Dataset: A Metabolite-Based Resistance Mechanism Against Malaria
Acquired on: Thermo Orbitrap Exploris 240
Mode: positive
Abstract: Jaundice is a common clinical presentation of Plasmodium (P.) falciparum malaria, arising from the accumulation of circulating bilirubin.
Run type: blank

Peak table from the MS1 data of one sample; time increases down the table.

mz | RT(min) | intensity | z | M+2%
172.1108 | 4.94 | 4.6e4 | - | -
231.0835 | 4.94 | 1.9e4 | - | -
332.3435 | 4.94 | 1.7e4 | - | -
172.1150 | 4.94 | 1.6e4 | - | -
207.1587 | 4.94 | 1.2e4 | - | -
127.1040 | 4.94 | 1.2e4 | - | -
332.1380 | 4.94 | 9.8e3 | - | -
343.2949 | 4.94 | 9.8e3 | - | -
212.1059 | 4.96 | 2.1e4 | - | -
80.9476 | 4.96 | 1.1e4 | - | -
327.2008 | 4.96 | 9.6e3 | - | -
204.1226 | 4.97 | 4.1e4 | - | -
148.0966 | 4.97 | 1.3e4 | - | -
163.1326 | 4.97 | 1.2e4 | - | -
230.2474 | 4.97 | 1.2e4 | - | -
410.3468 | 4.97 | 1.0e4 | - | -
124.0584 | 4.97 | 1.0e4 | - | -
187.9819 | 4.97 | 9.6e3 | - | -
387.2959 | 4.99 | 1.1e4 | - | -
183.0777 | 4.99 | 1.1e4 | - | -
186.1485 | 5.01 | 1.1e4 | - | -
139.1150 | 5.02 | 2.3e4 | - | -
310.2300 | 5.02 | 1.2e4 | - | -
144.1380 | 5.02 | 9.4e3 | - | -
214.1798 | 5.04 | 1.1e4 | - | -
312.2375 | 5.04 | 9.7e3 | - | -
179.0634 | 5.04 | 9.5e3 | - | -
77.0425 | 5.04 | 9.5e3 | - | -
293.1954 | 5.07 | 1.4e4 | - | -
385.2984 | 5.07 | 1.0e4 | - | -
142.1224 | 5.07 | 1.0e4 | - | -
214.1434 | 5.07 | 9.4e3 | - | -
273.0394 | 5.08 | 1.5e4 | - | -
468.3751 | 5.08 | 1.3e4 | - | -
284.0657 | 5.10 | 1.1e4 | - | -
187.1074 | 5.10 | 1.1e4 | - | -
284.3307 | 5.10 | 1.1e4 | - | -
177.1130 | 5.10 | 9.4e3 | - | -
131.0813 | 5.11 | 9.2e4 | - | -
87.0914 | 5.11 | 8.3e4 | - | -
